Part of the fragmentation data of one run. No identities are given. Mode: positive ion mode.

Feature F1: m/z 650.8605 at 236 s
(129.1013,6)
(166.0864,6)
(171.1089,4)
(173.1256,4)
(217.1255,4)
(227.1054,4)
(229.1535,100)
(230.1109,28)
(230.1559,7)
(231.0953,95)
(232.0950,16)
(243.1357,4)
(263.1351,8)
(299.1381,9)
(316.1579,5)
(327.1317,28)
(328.2174,8)
(329.1831,9)
(356.2238,5)
(385.1736,4)
(426.2041,9)
(468.2363,4)

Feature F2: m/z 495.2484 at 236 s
(120.0774,11)
(121.0827,7)
(167.0830,8)
(183.1453,10)
(188.0680,9)
(207.1098,78)
(208.1144,15)
(211.1411,9)
(212.1008,34)
(215.1372,7)
(229.1524,100)
(230.1559,8)
(235.1052,39)
(309.1489,13)
(316.1484,9)
(322.1407,7)
(343.1905,9)
(403.1828,7)
(419.1462,10)
(420.1607,7)
(437.1641,14)
(440.2490,9)

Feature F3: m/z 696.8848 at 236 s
(101.0692,17)
(197.1302,29)
(229.1154,14)
(230.1100,58)
(240.0993,24)
(258.1067,100)
(263.1404,21)
(264.1385,17)
(284.1204,17)
(310.2054,17)
(409.2074,24)
(415.2138,30)
(417.2159,14)
(437.1964,38)
(454.2379,15)
(473.2327,15)
(550.2895,17)
(567.3008,21)
(568.3210,14)
(568.3432,16)
(695.3428,30)
(696.8800,31)

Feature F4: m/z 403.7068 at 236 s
(103.0521,10)
(120.0801,100)
(130.1056,6)
(136.0748,7)
(141.1003,6)
(142.1082,8)
(153.1014,9)
(169.0972,19)
(181.1005,6)
(217.1330,27)
(219.1501,51)
(220.1506,10)
(227.1053,7)
(245.1141,49)
(246.1222,11)
(247.1447,47)
(288.1683,7)
(300.1652,11)
(316.1650,15)
(318.1848,16)
(321.1961,8)
(392.1833,10)

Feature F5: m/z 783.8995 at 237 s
(147.0726,11)
(159.0786,8)
(163.0719,8)
(173.0911,9)
(213.1245,8)
(217.1303,26)
(229.1534,11)
(235.1459,37)
(244.1277,100)
(245.1263,30)
(249.1707,9)
(263.1346,40)
(355.1520,8)
(360.1949,21)
(428.2180,26)
(479.2606,9)
(498.7054,8)
(507.2560,8)
(531.2727,13)
(652.8411,13)
(781.3962,13)
(781.4746,8)

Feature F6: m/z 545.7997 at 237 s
(110.0722,5)
(120.0791,14)
(129.0995,5)
(136.0735,4)
(143.1168,34)
(144.1212,4)
(147.1127,5)
(169.0987,5)
(171.1099,19)
(204.1317,4)
(217.1316,100)
(218.1363,18)
(227.1026,11)
(245.1261,46)
(246.1303,10)
(326.1686,14)
(351.1979,12)
(450.2745,15)
(460.7497,17)
(461.2589,6)
(471.2201,4)
(473.2274,8)

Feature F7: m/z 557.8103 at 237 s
(101.0726,6)
(136.0768,15)
(155.0823,34)
(169.1302,10)
(197.1272,13)
(215.1375,100)
(216.1473,13)
(243.1387,8)
(249.1558,14)
(258.1125,15)
(272.1576,41)
(273.1621,8)
(277.1542,13)
(284.1255,8)
(292.1366,8)
(310.2127,12)
(367.2309,8)
(385.2507,7)
(405.2129,15)
(437.1842,6)
(534.2526,7)
(535.2437,6)

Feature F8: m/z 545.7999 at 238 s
(86.0915,6)
(120.0776,11)
(129.1007,7)
(141.0995,4)
(143.1167,36)
(144.1184,4)
(171.1114,25)
(199.1055,6)
(204.1359,6)
(217.1324,100)
(218.1383,15)
(227.1004,17)
(231.1679,6)
(245.1268,47)
(246.1335,8)
(326.1721,15)
(351.2029,20)
(450.2620,9)
(460.7371,9)
(461.2548,4)
(471.2311,5)
(530.2568,4)

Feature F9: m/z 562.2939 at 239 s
(86.0934,5)
(115.0859,4)
(120.0787,19)
(166.0841,4)
(181.0989,6)
(183.1465,4)
(209.0912,6)
(217.1338,4)
(218.1390,4)
(226.1544,6)
(245.1309,6)
(263.1389,100)
(264.1435,18)
(265.1469,4)
(284.1295,3)
(286.1300,4)
(326.1721,6)
(373.2241,8)
(375.1708,4)
(536.2835,8)
(537.2831,4)
(537.3116,5)

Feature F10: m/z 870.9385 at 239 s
(136.0667,7)
(171.1124,6)
(174.0750,7)
(187.0992,8)
(212.1386,7)
(213.1203,6)
(217.1169,11)
(229.1473,10)
(244.1292,100)
(245.1218,11)
(332.1519,7)
(391.1610,8)
(422.1968,7)
(428.2123,29)
(454.2282,7)
(537.2484,7)
(638.2994,6)
(696.6714,7)
(736.3649,10)
(867.4099,11)
(867.4617,9)
(870.9307,15)

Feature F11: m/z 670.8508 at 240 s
(136.0740,6)
(173.1301,12)
(201.1232,38)
(217.1312,5)
(227.1016,28)
(235.1433,8)
(243.1365,5)
(245.1271,6)
(255.1684,6)
(263.1416,8)
(300.1922,62)
(301.1963,13)
(311.1373,5)
(358.1971,100)
(359.1984,21)
(360.2028,5)
(435.2631,8)
(463.2577,12)
(521.2592,7)
(634.3371,16)
(635.3295,5)
(668.3245,7)

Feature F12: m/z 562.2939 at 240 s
(86.0976,3)
(104.0486,3)
(120.0790,10)
(121.0839,4)
(166.0871,8)
(173.0954,3)
(209.0866,4)
(217.1359,15)
(226.1553,3)
(230.1098,3)
(245.1280,8)
(263.1365,100)
(264.1409,12)
(326.1753,7)
(355.2136,4)
(360.2029,3)
(373.2257,7)
(392.1848,4)
(443.2710,3)
(508.2989,4)
(536.2756,10)
(537.2965,4)

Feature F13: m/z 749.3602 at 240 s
(136.0737,4)
(167.0861,5)
(196.0581,12)
(209.0908,3)
(213.1207,17)
(214.1285,3)
(215.1353,4)
(217.1316,4)
(244.1366,3)
(245.1220,4)
(259.0726,7)
(263.1369,100)
(264.1418,12)
(277.0817,19)
(278.0881,4)
(374.1606,3)
(392.1831,7)
(429.2207,4)
(503.1900,4)
(521.2153,4)
(653.3612,3)
(749.3513,5)

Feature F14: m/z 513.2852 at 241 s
(136.0708,8)
(148.0563,5)
(171.1471,23)
(173.1294,7)
(177.1011,6)
(199.1026,6)
(199.1407,15)
(209.0925,7)
(227.1034,7)
(235.1127,7)
(245.1121,100)
(246.1115,17)
(342.1841,16)
(343.1859,5)
(355.1555,9)
(358.2098,8)
(427.2590,7)
(455.2572,17)
(456.2628,9)
(472.2831,12)
(473.2792,6)
(487.2781,8)

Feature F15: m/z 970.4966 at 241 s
(110.0700,6)
(212.1047,7)
(284.1407,13)
(327.1986,9)
(353.1934,7)
(399.1645,11)
(400.1884,7)
(424.2524,19)
(527.2185,12)
(593.3182,7)
(626.2733,7)
(644.2974,100)
(645.2974,26)
(725.3604,19)
(726.3678,8)
(758.3416,25)
(759.3726,7)
(836.3893,7)
(853.4312,20)
(854.4268,8)
(952.5049,9)
(970.5019,71)

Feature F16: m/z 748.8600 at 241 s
(102.0525,3)
(166.0811,4)
(196.0600,8)
(209.0956,3)
(213.1245,6)
(217.1309,5)
(245.1291,3)
(259.0731,8)
(260.0632,2)
(263.1379,100)
(264.1383,15)
(265.1418,3)
(277.0831,36)
(326.1700,4)
(356.1301,3)
(374.1727,7)
(392.1872,10)
(475.2019,3)
(503.1973,3)
(521.2045,9)
(588.3015,3)
(714.3825,4)

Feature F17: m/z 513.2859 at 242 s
(84.0465,4)
(120.0787,6)
(124.1104,3)
(171.1476,21)
(172.1525,4)
(195.1118,5)
(199.1066,5)
(199.1388,16)
(217.1310,6)
(227.0994,4)
(228.1286,4)
(245.1112,100)
(246.1164,10)
(342.1791,7)
(343.1843,3)
(358.2123,7)
(427.2620,4)
(455.2648,12)
(456.2731,5)
(472.2856,7)
(486.2745,6)
(487.2660,4)

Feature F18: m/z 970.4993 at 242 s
(213.1580,12)
(229.1523,7)
(264.1451,7)
(284.1361,11)
(327.2041,17)
(399.1510,13)
(513.2156,10)
(582.3322,6)
(583.3530,6)
(610.3344,11)
(611.3437,6)
(626.2869,15)
(627.2922,10)
(644.2966,72)
(645.3027,45)
(725.3538,25)
(758.3358,18)
(759.3485,16)
(853.4216,10)
(854.4118,9)
(953.4836,8)
(970.4996,100)

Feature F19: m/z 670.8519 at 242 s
(120.0811,10)
(136.0752,8)
(173.1268,14)
(201.1207,46)
(217.1222,11)
(227.0981,25)
(229.1506,12)
(235.1392,9)
(244.1261,11)
(255.1670,8)
(263.1360,11)
(264.1394,8)
(300.1907,100)
(301.1926,25)
(358.1901,61)
(359.2059,13)
(418.2262,9)
(463.2531,26)
(464.2514,11)
(634.3225,19)
(635.3359,17)
(668.3234,7)

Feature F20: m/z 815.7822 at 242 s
(86.0950,7)
(189.0876,6)
(196.0679,7)
(205.1205,20)
(208.0649,6)
(217.1152,100)
(218.1153,10)
(230.1675,6)
(233.1252,10)
(266.1093,9)
(318.1649,11)
(351.2020,10)
(366.1399,6)
(396.2169,7)
(466.2515,6)
(478.2616,14)
(479.2713,8)
(527.2927,15)
(528.3002,12)
(566.3186,6)
(640.6105,6)
(815.7779,10)

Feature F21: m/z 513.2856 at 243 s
(84.0437,3)
(101.0686,3)
(120.0792,6)
(148.0603,4)
(171.1469,20)
(172.1485,5)
(181.0943,4)
(195.1090,4)
(199.1015,3)
(199.1439,13)
(209.0912,5)
(217.1315,5)
(227.1019,6)
(245.1135,100)
(246.1153,12)
(342.1806,13)
(355.1637,3)
(358.2114,5)
(427.2738,4)
(455.2668,14)
(472.2923,7)
(473.2949,4)

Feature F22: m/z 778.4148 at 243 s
(116.0718,12)
(136.0734,37)
(181.0949,13)
(229.1540,10)
(244.1247,9)
(263.1352,9)
(275.1023,11)
(292.1270,98)
(293.1266,12)
(417.2108,21)
(421.1689,100)
(422.1748,17)
(427.2430,10)
(518.2241,9)
(573.3106,17)
(617.2892,12)
(618.3052,13)
(644.3376,9)
(730.3771,30)
(731.3721,9)
(769.4302,13)
(778.4177,59)

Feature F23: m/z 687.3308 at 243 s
(183.1439,2)
(211.1396,3)
(212.1004,15)
(213.1224,6)
(217.0788,14)
(218.0795,2)
(229.1522,100)
(230.1558,12)
(231.1550,2)
(263.1358,3)
(288.1150,10)
(343.1973,5)
(423.2256,4)
(440.2462,37)
(441.2472,10)
(516.1984,2)
(534.2155,5)
(553.3338,3)
(601.2610,4)
(619.2582,8)
(620.2668,2)
(647.3008,4)

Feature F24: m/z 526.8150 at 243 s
(86.0969,2)
(120.0816,2)
(136.0716,4)
(155.0757,2)
(169.1324,3)
(171.1093,3)
(183.1485,4)
(187.1055,13)
(199.1378,3)
(215.1012,2)
(229.1527,100)
(230.1548,13)
(339.2427,4)
(342.1970,3)
(425.2141,2)
(441.7605,2)
(442.2532,4)
(523.3251,5)
(526.8201,5)

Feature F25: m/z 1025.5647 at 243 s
(147.0763,4)
(167.0258,4)
(202.0813,5)
(340.1667,4)
(373.1609,9)
(554.3253,4)
(583.3251,12)
(584.3196,6)
(653.4056,12)
(654.4104,6)
(730.3884,4)
(751.0021,4)
(781.4553,27)
(782.4552,12)
(783.4823,7)
(827.4245,50)
(828.4290,34)
(829.4370,10)
(929.3483,5)
(1000.0524,6)
(1023.8083,6)
(1025.5612,100)

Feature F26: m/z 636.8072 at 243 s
(136.0723,3)
(159.0892,4)
(173.1315,3)
(183.1501,3)
(185.0949,5)
(212.1041,16)
(226.1223,5)
(229.1531,100)
(230.1572,13)
(263.1385,6)
(343.2064,4)
(351.1353,4)
(353.1438,5)
(440.2513,23)
(441.2520,8)
(472.2126,5)
(516.2133,4)
(518.2229,5)
(534.2122,8)
(535.2098,4)
(554.3583,3)
(605.2632,5)

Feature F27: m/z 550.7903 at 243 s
(102.0537,4)
(136.0737,10)
(142.1187,4)
(156.0734,3)
(183.1439,10)
(212.1016,3)
(213.0852,7)
(217.1344,10)
(227.1707,4)
(229.1131,4)
(230.1104,100)
(231.1124,19)
(235.1421,18)
(236.1507,4)
(245.1201,6)
(261.1125,4)
(263.1362,7)
(337.2196,21)
(344.1779,3)
(365.2159,18)
(366.2095,3)
(399.2090,6)

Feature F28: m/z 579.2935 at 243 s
(86.0961,11)
(120.0761,17)
(129.1032,10)
(166.0865,13)
(169.0957,13)
(169.1298,12)
(181.0952,9)
(207.1087,11)
(212.1030,23)
(228.1304,10)
(229.1525,100)
(230.1550,14)
(244.1351,12)
(263.1397,68)
(267.1380,9)
(279.1294,66)
(280.1334,13)
(298.1772,13)
(334.1677,13)
(339.2045,10)
(490.2246,10)
(504.2104,10)

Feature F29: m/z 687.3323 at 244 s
(183.1503,2)
(212.1006,12)
(213.1233,3)
(217.0803,11)
(229.1527,100)
(230.1563,13)
(263.1361,2)
(288.1158,14)
(309.1456,2)
(343.1962,4)
(423.2266,2)
(440.2492,33)
(441.2527,7)
(534.2203,4)
(553.3370,3)
(619.2780,4)
(647.2950,3)

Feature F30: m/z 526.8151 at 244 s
(86.0947,3)
(169.1297,2)
(171.1116,4)
(183.1487,3)
(187.1056,4)
(229.1537,100)
(230.1562,10)
(376.2158,3)
(441.7662,4)
(442.2632,5)
(526.8176,4)

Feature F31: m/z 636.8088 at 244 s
(120.0792,5)
(159.0754,4)
(160.0733,4)
(167.0806,7)
(185.0902,5)
(187.0681,8)
(205.1134,4)
(212.0987,13)
(217.1225,4)
(229.1528,100)
(230.1566,18)
(263.1382,4)
(265.1227,4)
(284.1208,4)
(309.1458,7)
(343.2003,5)
(344.1955,5)
(440.2491,44)
(441.2520,7)
(516.2136,5)
(534.2206,7)
(535.2134,6)

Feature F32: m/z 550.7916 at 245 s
(136.0735,19)
(155.0814,6)
(173.1285,11)
(197.1245,6)
(201.1236,6)
(213.0845,24)
(217.1372,8)
(229.1473,6)
(230.1120,100)
(231.1153,28)
(232.1188,5)
(235.1436,12)
(245.1266,9)
(252.1308,18)
(263.1361,6)
(294.1469,5)
(337.2219,18)
(339.2025,5)
(365.2150,22)
(366.2240,5)
(455.2007,6)
(484.2865,5)

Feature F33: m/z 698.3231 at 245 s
(155.0784,3)
(171.0728,5)
(185.0890,4)
(212.0932,6)
(217.0764,20)
(217.1145,5)
(229.1522,100)
(230.1584,12)
(263.1377,8)
(288.1159,21)
(289.1147,5)
(423.2118,5)
(440.2469,26)
(441.2526,9)
(442.2575,3)
(463.2314,4)
(472.2065,3)
(534.2186,6)
(554.7621,6)
(591.2769,4)
(689.8105,5)
(696.3257,5)

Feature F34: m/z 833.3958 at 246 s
(120.0793,4)
(167.0815,4)
(212.0986,12)
(217.1287,6)
(229.1532,100)
(230.1541,15)
(263.1342,3)
(318.1305,3)
(341.1820,5)
(343.1980,5)
(358.1860,5)
(392.2605,3)
(440.2510,97)
(441.2490,27)
(442.2544,5)
(534.2402,3)
(553.3337,3)
(562.2032,4)
(579.2401,17)
(580.2409,6)
(755.3955,5)
(824.9178,4)

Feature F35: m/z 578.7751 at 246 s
(136.0738,12)
(157.1339,7)
(159.0900,5)
(183.1478,6)
(185.1651,15)
(186.1635,6)
(213.1624,10)
(214.1600,8)
(229.0870,5)
(229.1553,41)
(230.1549,7)
(233.1244,8)
(263.1355,8)
(279.1342,100)
(280.1371,12)
(357.1526,5)
(358.1442,5)
(374.2209,5)
(504.2160,6)
(505.1948,5)
(505.2193,5)
(565.3219,7)

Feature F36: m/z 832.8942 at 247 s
(212.1015,16)
(229.1528,93)
(230.1557,11)
(264.1361,2)
(292.1347,3)
(343.1965,6)
(344.2012,2)
(358.1938,7)
(423.2238,3)
(440.2482,100)
(441.2509,21)
(442.2580,5)
(534.2333,4)
(553.3342,3)
(561.2366,2)
(562.2137,3)
(579.2352,17)
(580.2490,6)
(647.2966,4)
(755.3953,5)
(763.3187,2)
(832.8849,3)

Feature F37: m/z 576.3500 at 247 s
(86.0922,7)
(102.0521,5)
(116.0672,5)
(136.0714,8)
(155.0801,4)
(169.1336,6)
(182.0784,8)
(183.1532,6)
(185.1650,61)
(186.1686,13)
(201.1228,6)
(213.1604,34)
(214.1623,12)
(229.1548,100)
(230.1578,23)
(263.1424,5)
(270.1777,6)
(279.1335,52)
(280.1377,12)
(357.1498,4)
(505.2184,5)
(513.2491,4)

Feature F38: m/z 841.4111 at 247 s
(212.0986,14)
(229.1520,100)
(230.1105,4)
(230.1556,14)
(244.1284,16)
(264.1307,7)
(292.1351,6)
(341.1782,5)
(343.1916,5)
(376.2223,5)
(393.1731,7)
(440.2455,88)
(441.2500,24)
(442.2571,7)
(462.2377,5)
(553.3245,6)
(579.2380,28)
(580.2422,13)
(647.3066,4)
(755.4014,8)
(832.8937,4)
(833.3837,8)

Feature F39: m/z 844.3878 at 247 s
(187.1050,4)
(212.0984,10)
(229.1531,100)
(230.1588,10)
(231.1621,4)
(244.1281,8)
(264.1354,12)
(292.1293,6)
(358.1939,5)
(423.2353,6)
(440.2489,77)
(441.2490,16)
(442.2486,5)
(462.2192,4)
(491.1783,7)
(508.2000,5)
(562.2098,4)
(579.2439,19)
(580.2468,4)
(755.3941,3)
(832.8943,4)
(833.4014,4)

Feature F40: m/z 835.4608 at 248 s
(212.1007,16)
(229.1520,98)
(230.1554,14)
(292.1254,5)
(343.1915,7)
(358.1956,8)
(359.1975,4)
(423.2190,3)
(440.2460,100)
(441.2472,30)
(442.2485,5)
(508.2007,3)
(553.3286,4)
(562.2131,3)
(579.2341,17)
(580.2358,5)
(647.2983,3)
(755.3869,7)
(832.3983,3)
(832.8937,5)
(833.3918,3)
(835.4547,5)

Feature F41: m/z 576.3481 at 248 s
(86.0934,7)
(116.0683,3)
(120.0826,4)
(136.0754,3)
(155.0799,3)
(185.1627,64)
(186.1653,9)
(213.1584,31)
(214.1548,4)
(229.1531,100)
(230.1576,15)
(231.1574,3)
(247.1030,2)
(251.1517,3)
(270.1786,6)
(279.1298,19)
(280.1331,3)
(367.2224,3)
(404.7299,3)
(564.3304,2)
(567.8264,2)
(576.3485,6)

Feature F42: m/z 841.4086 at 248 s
(212.0983,13)
(225.1265,4)
(229.1518,93)
(230.1048,4)
(230.1532,14)
(244.1307,11)
(264.1253,7)
(292.1227,9)
(323.1674,5)
(341.1796,4)
(343.1957,7)
(440.2493,100)
(441.2495,20)
(442.2605,8)
(462.2339,4)
(508.2101,5)
(562.2140,9)
(579.2347,21)
(580.2442,10)
(755.3916,9)
(756.3910,10)
(833.3851,7)

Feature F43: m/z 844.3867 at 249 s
(86.0959,5)
(212.1014,9)
(213.1055,10)
(229.1524,100)
(230.1563,22)
(244.1247,16)
(292.1299,10)
(323.1782,7)
(343.1909,8)
(393.1764,8)
(440.2493,78)
(441.2520,17)
(491.1700,6)
(508.2133,7)
(553.3386,4)
(562.2377,6)
(579.2381,24)
(580.2438,5)
(755.3889,16)
(824.3989,5)
(833.3928,7)
(844.3919,16)

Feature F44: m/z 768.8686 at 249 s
(132.0978,6)
(157.0906,6)
(159.1097,5)
(187.1090,11)
(205.0615,6)
(212.1042,7)
(212.1352,9)
(229.1534,100)
(230.1543,9)
(231.1719,7)
(244.1279,17)
(247.1111,7)
(380.1407,8)
(423.2124,5)
(440.2471,36)
(441.2597,14)
(451.1837,11)
(527.2813,5)
(669.8314,8)
(747.9371,5)
(755.4017,6)
(767.0560,6)

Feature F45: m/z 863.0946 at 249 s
(136.0740,61)
(138.0553,41)
(187.1031,78)
(217.1160,46)
(229.1546,46)
(231.1168,52)
(231.1672,100)
(252.1297,42)
(318.2029,74)
(323.1646,81)
(324.1668,46)
(326.1716,43)
(359.2288,39)
(491.2590,65)
(641.3748,54)
(642.3838,38)
(757.3677,41)
(780.7186,51)
(813.0333,44)
(828.3738,36)
(845.9558,51)
(863.1010,54)

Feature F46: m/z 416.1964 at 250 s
(84.0437,5)
(86.0932,8)
(120.0810,15)
(129.1018,5)
(132.1023,22)
(136.0748,100)
(137.0784,7)
(147.0388,5)
(199.1057,14)
(200.1044,4)
(227.1003,10)
(233.1253,15)
(243.1328,9)
(261.1234,16)
(263.1345,4)
(283.1440,57)
(284.1380,10)
(293.1303,7)
(311.1386,43)
(312.1409,9)
(340.1787,4)
(390.1680,5)

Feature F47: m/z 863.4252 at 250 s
(181.0888,4)
(230.1105,10)
(244.1296,5)
(264.1375,4)
(323.1686,3)
(344.1692,5)
(410.1933,4)
(491.2725,4)
(548.2879,5)
(567.2172,4)
(576.2882,3)
(630.7748,4)
(640.3603,10)
(641.3227,7)
(674.2957,4)
(707.3477,4)
(780.0242,5)
(788.4067,4)
(813.7245,4)
(854.7078,3)
(860.2838,3)
(863.4249,100)

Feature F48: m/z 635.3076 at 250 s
(136.0695,7)
(198.1312,6)
(213.1217,17)
(229.1570,11)
(233.1406,11)
(243.1453,8)
(244.1178,9)
(245.1836,6)
(247.1178,6)
(259.1359,6)
(261.1701,6)
(263.1301,11)
(279.1316,100)
(280.1334,24)
(397.2430,6)
(432.1708,6)
(504.2012,6)
(539.2525,15)
(602.2552,7)
(616.3305,7)
(617.2801,8)
(633.3386,7)

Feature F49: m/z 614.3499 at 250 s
(127.0848,6)
(136.0721,5)
(155.0806,17)
(169.1278,13)
(173.1270,6)
(197.1297,9)
(199.1745,11)
(215.1378,100)
(227.1705,10)
(258.1129,6)
(262.1599,5)
(272.1596,46)
(273.1589,8)
(292.1251,7)
(293.1321,6)
(300.1896,5)
(310.2183,6)
(390.2377,5)
(421.1750,6)
(439.2566,5)
(518.2952,6)
(581.3567,7)

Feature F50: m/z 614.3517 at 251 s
(110.0739,5)
(136.0739,6)
(155.0821,9)
(169.1336,8)
(184.0979,4)
(199.1785,11)
(215.1374,100)
(216.1383,8)
(227.1790,20)
(255.1272,5)
(258.1111,8)
(263.1411,7)
(269.1718,7)
(272.1571,38)
(292.1264,10)
(310.2078,4)
(323.1929,5)
(371.1972,5)
(385.2382,10)
(407.2581,5)
(581.3613,7)
(582.3544,4)

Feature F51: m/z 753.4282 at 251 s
(169.1313,14)
(197.1201,12)
(213.1221,14)
(225.1286,8)
(229.1502,81)
(230.1073,33)
(230.1520,19)
(231.1560,8)
(241.0862,9)
(258.1025,100)
(263.1352,12)
(310.2079,10)
(367.2382,9)
(409.1982,13)
(417.2285,8)
(437.1935,20)
(454.2132,11)
(530.2833,9)
(550.2833,21)
(567.3098,25)
(719.4267,8)
(753.4243,41)

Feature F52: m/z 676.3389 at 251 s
(120.0814,7)
(143.1190,5)
(186.1331,5)
(201.1103,6)
(209.0919,5)
(229.0943,7)
(229.1530,9)
(244.1246,10)
(245.1280,16)
(263.1375,100)
(264.1399,27)
(341.1731,7)
(344.1966,6)
(360.1854,8)
(371.1969,14)
(374.1597,6)
(376.1694,11)
(536.2766,5)
(633.3289,6)
(657.3359,8)
(668.3131,7)
(676.3419,17)

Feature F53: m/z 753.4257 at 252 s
(169.1307,10)
(229.1513,66)
(230.1113,16)
(230.1554,10)
(240.0963,9)
(241.0763,8)
(258.1040,55)
(259.1077,7)
(310.2100,7)
(409.2024,8)
(437.2012,28)
(454.2232,15)
(550.2814,15)
(567.3103,20)
(624.3344,10)
(624.8745,36)
(625.3741,20)
(625.8771,9)
(686.3990,8)
(744.4233,16)
(744.9223,17)
(753.4241,100)

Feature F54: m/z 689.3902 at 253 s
(169.1264,8)
(209.0934,8)
(227.1014,8)
(229.1535,100)
(230.1608,17)
(244.1286,6)
(263.1279,6)
(280.1570,23)
(308.1575,10)
(310.2083,12)
(326.1729,16)
(393.2477,24)
(409.2118,8)
(411.2464,6)
(421.2574,6)
(437.1964,26)
(478.2564,7)
(479.2911,9)
(496.2897,6)
(550.2736,6)
(686.4058,6)
(689.3853,13)

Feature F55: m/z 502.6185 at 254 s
(120.0753,4)
(129.0615,5)
(169.1317,30)
(185.0830,6)
(195.0770,13)
(197.1285,26)
(212.1036,20)
(213.0861,16)
(229.1547,100)
(230.1119,28)
(230.1617,15)
(240.0936,26)
(241.0870,10)
(245.1173,5)
(258.1064,24)
(310.2123,5)
(337.1501,7)
(338.1337,8)
(355.1578,6)
(409.2115,4)
(437.2145,8)
(454.2222,5)

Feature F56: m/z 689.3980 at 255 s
(116.0692,3)
(169.1384,4)
(197.1264,3)
(199.1086,7)
(209.0893,7)
(227.1005,7)
(229.1535,100)
(230.1548,14)
(280.1637,19)
(308.1612,6)
(326.1697,13)
(376.2238,3)
(393.2480,15)
(394.2503,5)
(421.2453,11)
(437.2000,6)
(439.2537,12)
(478.2646,12)
(496.2716,8)
(530.2924,3)
(686.3929,7)
(689.3951,18)

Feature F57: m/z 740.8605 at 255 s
(166.0833,4)
(185.0861,2)
(217.1285,5)
(226.1507,3)
(233.0921,9)
(245.1258,8)
(246.1271,2)
(261.0874,12)
(263.1363,100)
(264.1411,15)
(265.1431,4)
(374.1662,3)
(392.1807,6)
(505.2120,3)
(610.8248,3)
(611.3188,5)
(714.3787,3)
(740.8712,3)

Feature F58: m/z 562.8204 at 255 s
(171.1480,36)
(199.1062,16)
(199.1409,58)
(200.1439,6)
(217.1340,13)
(227.0986,30)
(229.1181,13)
(229.1522,8)
(245.1096,100)
(246.1076,11)
(294.1789,10)
(314.1832,8)
(342.1746,11)
(343.1807,8)
(344.1761,53)
(345.1713,10)
(358.2034,7)
(425.2122,7)
(455.2633,14)
(456.2543,7)
(472.2868,12)
(554.3360,8)

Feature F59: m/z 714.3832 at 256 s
(118.0862,9)
(129.0999,12)
(157.0947,10)
(166.0547,11)
(171.1497,30)
(175.1063,38)
(199.1388,28)
(247.1154,10)
(296.1972,10)
(302.1702,12)
(322.1387,49)
(323.1407,15)
(421.2232,11)
(455.2564,14)
(473.2013,27)
(583.3193,52)
(584.3192,12)
(585.3141,13)
(647.3082,100)
(648.3113,32)
(649.2982,15)
(653.3914,23)

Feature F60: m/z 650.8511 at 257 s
(173.1259,3)
(201.1220,17)
(202.1222,2)
(213.0838,4)
(230.1124,100)
(231.1152,10)
(245.1254,2)
(300.1920,22)
(301.1937,4)
(337.2206,6)
(338.2274,2)
(365.2157,10)
(399.1971,2)
(435.2595,3)
(463.2541,5)
(581.3400,2)
(594.3276,9)
(595.3271,3)
(609.3461,7)
(610.3416,3)

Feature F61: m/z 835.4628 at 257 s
(136.0736,11)
(181.0951,7)
(229.1522,96)
(230.1542,16)
(264.1357,6)
(288.1172,7)
(292.1274,51)
(293.1255,7)
(421.1653,73)
(422.1703,13)
(440.2464,7)
(491.1727,7)
(530.3003,9)
(562.2132,7)
(617.2775,17)
(624.8781,10)
(625.3759,9)
(686.3861,9)
(730.3953,16)
(731.3730,11)
(787.3953,9)
(835.4545,100)

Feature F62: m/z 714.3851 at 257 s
(129.0999,9)
(171.1487,24)
(175.1071,60)
(199.1392,18)
(205.0602,9)
(244.1311,10)
(258.1396,8)
(302.1659,9)
(322.1400,70)
(323.1375,9)
(393.2432,12)
(421.2094,14)
(473.2068,11)
(528.2579,9)
(583.3156,23)
(584.3187,20)
(629.3082,8)
(647.2969,100)
(648.3038,33)
(649.3180,11)
(653.4001,10)
(654.4025,10)

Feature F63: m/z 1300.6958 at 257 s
(275.1017,4)
(300.2059,4)
(337.2373,4)
(440.2557,5)
(579.2901,4)
(594.3246,27)
(595.3357,11)
(596.3302,5)
(609.3246,7)
(838.4543,9)
(861.5004,4)
(1001.4818,3)
(1072.5944,6)
(1153.6289,4)
(1178.9656,4)
(1241.6758,4)
(1298.8267,3)
(1300.7035,100)

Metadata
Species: Mus musculus
Acquired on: maXis
Preparation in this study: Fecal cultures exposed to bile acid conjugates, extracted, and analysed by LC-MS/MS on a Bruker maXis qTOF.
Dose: 50 uM
Method: LC-MS maXis
Material: fecal culture
Treatment: Gly-conjugated bile acid
Dataset: Fecul Cultures with Microbially Conjugated Bile Acids
